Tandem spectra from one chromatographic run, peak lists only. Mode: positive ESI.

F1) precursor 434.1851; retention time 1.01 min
mz <- c(169.0988, 201.0701, 434.1855, 127.0904, 392.1812, 235.0580, 159.0565, 306.1305, 257.1954, 374.1635, 323.1544, 272.1393, 112.1180, 240.1687, 289.1691, 375.1807, 264.1169, 183.1165, 267.1758, 129.1416, 246.1288, 347.1577, 325.1544, 304.1240, 258.2090, 144.0149, 114.0914, 185.0771)
intensity <- c(999, 962, 546, 459, 270, 243, 238, 202, 195, 194, 183, 181, 167, 154, 142, 130, 124, 122, 119, 117, 117, 114, 111, 110, 109, 106, 101, 100)

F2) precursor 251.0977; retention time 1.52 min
mz <- c(234.9504, 137.0501, 198.9299, 188.9741, 216.9358, 174.9874, 120.0828, 180.9271, 186.0894, 91.0595, 175.1243, 201.1008, 167.0293, 194.9467, 106.0521, 106.0704, 160.9411, 117.0635, 150.0588, 107.0499, 188.8557, 210.1031, 198.0676, 96.0568, 110.0409, 149.0115, 184.8891, 110.0723)
intensity <- c(999, 208, 168, 125, 119, 111, 83, 78, 72, 67, 63, 63, 62, 62, 62, 62, 61, 60, 60, 58, 58, 58, 55, 53, 53, 53, 53, 52)

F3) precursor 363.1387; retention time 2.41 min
mz <- c(304.0889, 278.1128, 260.1003, 150.0594, 176.0710, 276.0980, 86.0396, 232.1104, 233.0940, 195.1155, 132.0829, 111.0600, 130.0647, 305.0992, 144.0882, 198.0796, 306.1029, 148.0433, 165.0098, 261.1086, 127.0894, 226.0847, 116.0723, 164.0527, 231.0773, 215.0753, 100.0271, 183.1071)
intensity <- c(999, 592, 469, 309, 243, 193, 175, 160, 129, 127, 125, 122, 118, 113, 101, 86, 86, 83, 83, 80, 78, 78, 77, 74, 74, 73, 71, 69)

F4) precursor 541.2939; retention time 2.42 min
mz <- c(213.1237, 183.1156, 312.1557, 541.3013, 165.1039, 209.0882, 214.1277, 201.1223, 208.1099, 311.1673, 329.1828, 110.0753, 266.1452, 284.1600, 524.2766, 185.1027, 211.1079, 329.1584, 330.1759, 130.1087, 324.1645, 184.0993, 294.1487, 227.1040, 382.2035, 202.1129, 129.1054, 182.0836)
intensity <- c(999, 304, 266, 241, 238, 229, 167, 152, 150, 138, 137, 136, 106, 100, 100, 98, 92, 91, 90, 88, 87, 87, 87, 83, 83, 80, 76, 76)

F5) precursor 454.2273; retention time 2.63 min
mz <- c(213.1222, 214.1213, 270.0880, 242.1118, 225.0881, 114.0600, 187.0767, 322.1469, 284.1451, 116.0753, 312.1374, 246.1160, 392.1527, 244.1274, 267.0849, 205.1017, 115.0618, 202.1125, 130.0896, 177.1055, 102.0641, 228.1367, 451.1991, 415.4988, 187.1113, 454.2281, 219.9704, 435.2070)
intensity <- c(999, 164, 108, 105, 103, 100, 85, 78, 77, 76, 74, 72, 70, 70, 67, 64, 63, 63, 61, 61, 61, 61, 61, 60, 59, 59, 58, 58)

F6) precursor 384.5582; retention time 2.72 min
mz <- c(136.0654, 257.0073, 110.0746, 137.0652, 147.1183, 341.1682, 200.1420, 336.9753, 129.1060, 84.0856, 210.1229, 364.1454, 234.0748, 183.1151, 197.1270, 156.0803, 231.0649, 144.0681, 193.1258, 348.1364, 203.0658, 222.1274, 256.0900, 338.2191, 126.0552, 199.1471, 239.1421, 339.1578)
intensity <- c(999, 179, 170, 166, 141, 140, 139, 139, 138, 137, 126, 120, 119, 118, 118, 113, 113, 111, 111, 107, 104, 104, 104, 104, 102, 102, 102, 101)

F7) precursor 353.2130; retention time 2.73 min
mz <- c(165.1035, 249.1614, 336.1908, 248.1733, 290.1825, 110.0729, 231.1488, 84.0863, 149.0754, 253.1030, 177.1111, 123.0590, 130.0840, 166.1030, 151.0912, 110.1011, 190.0863, 294.1686, 207.1114, 222.1138, 204.1358, 245.0585, 163.0597, 197.1283, 129.1050, 85.0897, 162.0566, 123.0437)
intensity <- c(999, 357, 356, 264, 184, 170, 145, 142, 136, 130, 128, 122, 113, 112, 109, 101, 97, 97, 93, 90, 89, 89, 86, 86, 85, 84, 84, 83)

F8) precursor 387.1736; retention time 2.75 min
mz <- c(134.0988, 197.1297, 136.0635, 223.1114, 135.1013, 195.1155, 198.1336, 110.0786, 261.1206, 143.1229, 214.0809, 357.1371, 169.1017, 116.0745, 184.1339, 185.1478, 385.1068, 189.1232, 369.1562, 203.0995, 171.1120, 147.1145, 84.0868, 213.1197, 177.1063, 130.0668, 206.0881, 111.0467)
intensity <- c(999, 632, 280, 222, 187, 163, 120, 113, 99, 94, 90, 89, 88, 88, 82, 81, 81, 79, 79, 78, 76, 75, 74, 74, 73, 72, 71, 70)

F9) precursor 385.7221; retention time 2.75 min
mz <- c(134.0993, 197.1263, 136.0649, 110.0771, 151.1241, 195.1164, 261.1333, 130.0934, 244.0899, 265.1100, 262.1359, 156.0759, 369.1628, 175.1168, 215.1374, 223.1086, 271.1327, 198.1332, 129.1079, 196.0636, 324.1290, 167.0690, 84.0843, 160.0426, 162.0574, 211.0400, 147.0740, 226.1034)
intensity <- c(999, 415, 313, 195, 169, 135, 99, 96, 96, 95, 92, 91, 91, 88, 87, 84, 82, 82, 81, 80, 76, 73, 71, 70, 70, 69, 65, 65)

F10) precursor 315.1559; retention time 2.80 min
mz <- c(134.0984, 162.0572, 116.0763, 200.1277, 199.1431, 100.0778, 242.0460, 110.0735, 153.1405, 154.1247, 107.0542, 132.0849, 147.0799, 135.1061, 84.0855, 164.0679, 201.1354, 117.0718, 134.0591, 85.0376, 172.0910, 198.0952, 250.0277, 116.0522, 254.0368, 183.0521, 129.0722, 178.0594)
intensity <- c(999, 393, 209, 181, 179, 178, 152, 124, 120, 110, 94, 79, 73, 72, 71, 70, 70, 66, 66, 62, 60, 60, 59, 58, 55, 53, 49, 49)

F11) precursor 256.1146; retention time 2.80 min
mz <- c(162.0557, 251.9953, 233.9852, 134.0616, 163.0646, 116.0527, 238.0346, 146.0600, 144.0475, 133.0387, 123.0490, 254.0297, 215.9699, 95.0539, 188.0360, 91.0579, 155.0745, 89.0423, 122.0882, 126.0772, 187.9819, 126.0593, 185.9615, 199.0025, 167.0166, 99.0161, 197.9638, 248.0675)
intensity <- c(999, 427, 203, 189, 140, 134, 134, 110, 103, 98, 97, 96, 91, 75, 75, 73, 72, 71, 69, 69, 69, 68, 68, 64, 63, 62, 61, 60)

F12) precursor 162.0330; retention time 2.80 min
mz <- c(116.0522, 144.0471, 134.0637, 89.0430, 133.0533, 146.0600, 143.0394, 107.0536, 117.0566, 90.0468, 145.0514, 135.0666, 108.0553)
intensity <- c(999, 560, 343, 273, 149, 107, 100, 82, 74, 56, 55, 31, 31)

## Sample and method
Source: Mus musculus
MS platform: maXis 4G
Time: time point 3
Extract: methanol-water (7:3)
Material: feces
Treatment: taurocholic acid gavage
Data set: Bile acids gavage experiment
MassIVE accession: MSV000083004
